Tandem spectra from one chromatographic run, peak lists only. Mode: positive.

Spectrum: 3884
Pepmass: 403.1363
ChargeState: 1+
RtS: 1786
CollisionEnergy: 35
x: [385.2823, 241.1259, 359.2057, 263.0811, 393.8636, 356.9627, 343.2096, 209.1401, 295.1722, 243.0066, 356.1906, 219.2351, 369.1770, 322.1603]
y: [999, 384, 336, 236, 232, 195, 137, 113, 106, 88, 88, 88, 86, 85]

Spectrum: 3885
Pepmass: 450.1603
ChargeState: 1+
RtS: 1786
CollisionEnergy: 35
x: [319.2728, 320.1643, 404.0226, 432.2940, 431.3576, 443.9143, 318.2289, 273.1706, 149.0237, 399.9966, 297.8699, 415.2278, 337.3412, 247.2845]
y: [999, 771, 686, 638, 538, 346, 315, 314, 305, 259, 234, 197, 164, 159]

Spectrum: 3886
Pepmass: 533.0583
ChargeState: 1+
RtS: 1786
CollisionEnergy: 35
x: [487.0132, 457.0081, 355.0399, 348.9478, 401.0839, 451.1370, 361.3527, 331.1464, 319.0515]
y: [999, 205, 133, 126, 47, 46, 28, 25, 23]

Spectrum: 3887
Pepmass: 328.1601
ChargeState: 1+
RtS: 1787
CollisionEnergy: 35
x: [310.8045, 148.8601, 309.2595, 309.9357, 102.9810]
y: [999, 309, 63, 45, 33]

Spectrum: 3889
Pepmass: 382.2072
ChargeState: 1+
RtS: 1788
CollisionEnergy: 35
x: [166.9937, 329.0857, 346.6512, 364.2721, 363.1818, 328.1461, 311.2690, 220.2499, 361.2911, 310.1313, 354.4124, 365.0889, 191.0616, 373.3344]
y: [999, 598, 550, 362, 206, 152, 109, 84, 83, 75, 61, 61, 61, 54]

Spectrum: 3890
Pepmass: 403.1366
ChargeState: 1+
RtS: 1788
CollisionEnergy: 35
x: [385.2833, 357.1754, 241.2719, 215.2077, 359.2619, 338.2885, 283.2939, 318.2477, 328.7445, 396.4354, 354.3525, 176.9448, 317.3417, 285.1631]
y: [999, 501, 260, 232, 214, 163, 154, 138, 138, 132, 112, 96, 92, 90]

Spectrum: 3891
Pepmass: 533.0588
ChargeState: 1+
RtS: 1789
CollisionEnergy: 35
x: [486.9955, 456.9792, 355.1022, 401.1068, 349.0628, 451.1197, 469.0916, 515.2634, 361.4076]
y: [999, 152, 129, 97, 90, 33, 27, 23, 20]

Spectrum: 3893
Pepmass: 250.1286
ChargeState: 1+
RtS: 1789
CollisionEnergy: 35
x: [87.9651, 208.9356, 232.1141]
y: [999, 47, 41]

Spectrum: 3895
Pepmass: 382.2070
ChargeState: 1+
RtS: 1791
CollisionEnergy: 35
x: [167.0488, 364.2887, 310.9792, 346.8694, 329.1937, 373.0898, 335.9567, 328.3353, 354.3871, 331.3411, 220.0118, 345.9564, 148.9712, 306.1978]
y: [999, 931, 412, 356, 354, 271, 153, 137, 133, 131, 111, 98, 91, 87]

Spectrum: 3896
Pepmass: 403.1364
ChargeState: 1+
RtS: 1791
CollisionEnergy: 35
x: [385.1237, 359.2123, 393.9203, 241.1730, 365.0190, 322.1489, 245.2214, 194.8037, 329.1024, 357.0993, 389.4314, 359.9764, 375.3515, 263.3210]
y: [999, 302, 248, 243, 238, 191, 178, 169, 161, 155, 155, 146, 117, 97]

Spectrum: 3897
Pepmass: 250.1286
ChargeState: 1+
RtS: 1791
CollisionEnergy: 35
x: [87.9026, 208.9684, 231.9968]
y: [999, 31, 27]

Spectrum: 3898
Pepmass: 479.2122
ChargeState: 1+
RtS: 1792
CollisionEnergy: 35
x: [461.3148, 347.2564, 303.2410, 299.1989, 460.5650, 433.3241, 317.1797, 355.0262, 434.9455, 259.2001, 468.9930, 443.2685, 389.0846, 360.0822]
y: [999, 305, 258, 148, 145, 145, 135, 115, 110, 102, 101, 93, 76, 75]

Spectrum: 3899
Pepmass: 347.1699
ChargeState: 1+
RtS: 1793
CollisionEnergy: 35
x: [185.0416, 139.0366, 166.9712, 329.1014, 157.0418, 317.1557, 287.0851, 116.9654, 233.0438, 337.7731, 120.9817, 213.1049, 148.9828, 311.1896]
y: [999, 746, 360, 279, 190, 124, 74, 67, 63, 55, 52, 46, 46, 46]

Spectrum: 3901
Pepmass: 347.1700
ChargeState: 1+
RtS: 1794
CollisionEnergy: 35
x: [185.0011, 139.0648, 167.0611, 329.0636, 157.0099, 213.0596, 311.0512, 149.0050, 233.0536, 287.0477, 125.0129, 338.1853, 317.3589, 117.0428]
y: [999, 805, 390, 317, 252, 81, 68, 66, 63, 61, 61, 54, 47, 40]

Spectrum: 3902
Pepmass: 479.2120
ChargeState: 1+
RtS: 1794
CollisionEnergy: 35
x: [461.2525, 347.0661, 317.2216, 443.2500, 302.9109, 435.2783, 299.1444, 313.3596, 433.2474, 355.3233, 375.2606, 259.2836, 419.3265, 389.0247]
y: [999, 443, 351, 293, 259, 220, 178, 123, 121, 117, 115, 105, 92, 86]

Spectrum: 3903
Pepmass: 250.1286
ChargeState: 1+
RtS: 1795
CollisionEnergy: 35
x: [87.8949, 208.9907, 232.1033]
y: [999, 48, 28]

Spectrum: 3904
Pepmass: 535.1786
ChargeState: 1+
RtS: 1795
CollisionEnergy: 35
x: [489.1666, 517.3073, 405.3625, 459.0854, 401.4410, 491.1368, 355.2070, 271.2258, 461.5003, 373.4129, 383.0047, 417.2086, 308.2041, 348.2950]
y: [999, 389, 322, 280, 267, 193, 162, 134, 131, 129, 124, 119, 103, 100]

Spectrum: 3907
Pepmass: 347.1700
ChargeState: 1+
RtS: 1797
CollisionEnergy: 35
x: [185.0096, 139.0512, 167.0224, 329.1447, 157.0356, 287.1664, 233.1940, 125.0964, 301.1690, 120.9766, 116.9738, 311.0893, 317.2753, 271.2289]
y: [999, 850, 472, 316, 177, 110, 96, 57, 57, 55, 50, 49, 37, 33]

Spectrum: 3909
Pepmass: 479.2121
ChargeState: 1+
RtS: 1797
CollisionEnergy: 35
x: [461.2943, 317.1423, 347.2249, 355.1606, 373.2542, 435.1947, 331.2289, 295.1401, 403.2653, 443.3868, 257.0728, 348.9524, 360.7868, 429.2232]
y: [999, 464, 346, 317, 287, 189, 177, 143, 118, 105, 103, 100, 94, 93]

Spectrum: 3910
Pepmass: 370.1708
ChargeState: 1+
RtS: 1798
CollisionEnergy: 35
x: [335.0559, 352.3730, 353.0078, 189.1075, 190.0710, 317.0417, 299.0541, 349.0862, 351.2701, 363.9408, 327.3547, 312.0872, 190.9627, 240.2960]
y: [999, 976, 750, 580, 514, 233, 152, 84, 77, 71, 68, 63, 59, 59]

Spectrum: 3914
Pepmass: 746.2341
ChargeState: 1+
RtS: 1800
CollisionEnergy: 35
x: [260.9842, 406.8099, 451.1287, 287.0682, 723.9458, 710.4003, 674.4046, 562.9361, 546.4860, 566.1940, 528.7846, 580.7054, 512.5592, 322.1506]
y: [999, 155, 135, 118, 78, 76, 73, 67, 61, 60, 60, 57, 51, 50]

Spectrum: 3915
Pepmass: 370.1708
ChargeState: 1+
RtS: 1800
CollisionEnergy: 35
x: [352.8983, 189.1342, 190.1989, 335.0673, 351.9268, 334.4064, 324.3171, 299.2831, 364.6628, 317.1411, 292.0317, 295.8657, 298.3384, 202.0961]
y: [999, 827, 754, 608, 492, 111, 92, 92, 90, 87, 46, 41, 41, 37]

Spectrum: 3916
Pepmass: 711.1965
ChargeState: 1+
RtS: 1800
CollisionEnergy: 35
x: [693.6717, 546.8586, 563.1581, 578.4255, 498.4688, 533.7615, 507.9694, 335.1961, 419.0258, 487.1926, 675.6553, 579.4747, 495.1251, 574.0306]
y: [999, 483, 466, 446, 421, 407, 401, 331, 323, 299, 299, 299, 298, 263]

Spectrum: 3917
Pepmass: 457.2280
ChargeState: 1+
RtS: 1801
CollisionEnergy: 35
x: [289.1706, 439.2441, 319.1574, 413.4382, 325.1104, 295.1077, 309.1014, 323.0534, 434.8678, 355.2170, 306.9777, 341.3751, 438.3394, 148.8518]
y: [999, 441, 410, 345, 255, 195, 83, 82, 73, 63, 55, 55, 51, 51]

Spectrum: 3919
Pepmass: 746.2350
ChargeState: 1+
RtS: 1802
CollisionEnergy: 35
x: [261.0060, 727.4709, 450.8314, 674.9264, 728.3969, 716.8322, 563.1603, 407.1979, 417.1479, 416.3611, 329.1478, 423.8484, 673.3272, 432.9501]
y: [999, 254, 184, 164, 128, 112, 76, 65, 59, 58, 54, 51, 51, 51]

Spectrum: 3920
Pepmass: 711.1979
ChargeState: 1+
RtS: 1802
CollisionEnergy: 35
x: [702.4660, 693.5363, 692.9363, 526.6114, 622.9095, 275.8863, 436.6514, 674.2701, 381.3002, 333.2256, 549.3257, 656.1859, 325.3003, 509.1314]
y: [999, 505, 401, 380, 341, 333, 310, 288, 287, 272, 265, 265, 265, 264]

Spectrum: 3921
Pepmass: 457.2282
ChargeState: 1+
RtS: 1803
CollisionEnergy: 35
x: [319.1087, 439.1402, 413.2607, 325.0446, 288.9941, 295.1453, 381.0993, 451.3330, 358.7352, 447.7217, 410.8378, 399.4151, 407.1053, 433.7546]
y: [999, 946, 890, 725, 626, 309, 301, 195, 187, 157, 116, 108, 108, 108]

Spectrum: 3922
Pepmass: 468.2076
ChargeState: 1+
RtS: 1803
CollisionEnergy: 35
x: [437.7770, 459.7430, 458.3528, 450.2301, 307.3383, 360.1492, 320.3493, 423.8020, 396.9626, 422.0808, 266.8600, 305.9845, 288.2817, 362.9543]
y: [999, 514, 379, 366, 284, 271, 199, 171, 171, 158, 158, 158, 158, 158]

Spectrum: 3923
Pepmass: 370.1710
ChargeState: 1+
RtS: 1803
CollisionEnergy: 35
x: [352.9362, 190.1100, 335.1539, 189.1642, 334.3834, 351.6568, 361.3237, 316.8879, 207.9527, 307.2793, 206.9694, 306.1174, 289.0957, 330.2123]
y: [999, 679, 575, 517, 401, 208, 171, 170, 106, 91, 74, 52, 48, 47]

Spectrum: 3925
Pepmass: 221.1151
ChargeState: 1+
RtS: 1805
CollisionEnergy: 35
x: [203.0182, 185.0176, 175.0485, 116.9259]
y: [999, 277, 49, 45]

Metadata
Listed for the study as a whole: Petroselinum crispum, blank sample
Acquired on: LTQ-FT (Thermo Fisher Scientific)
Sample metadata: cultivar: Paramount; treatment: cultivation shelf grown, 15N labeled; organism: Petroselinum crispum
Dataset: LC-MS analysis of parsley
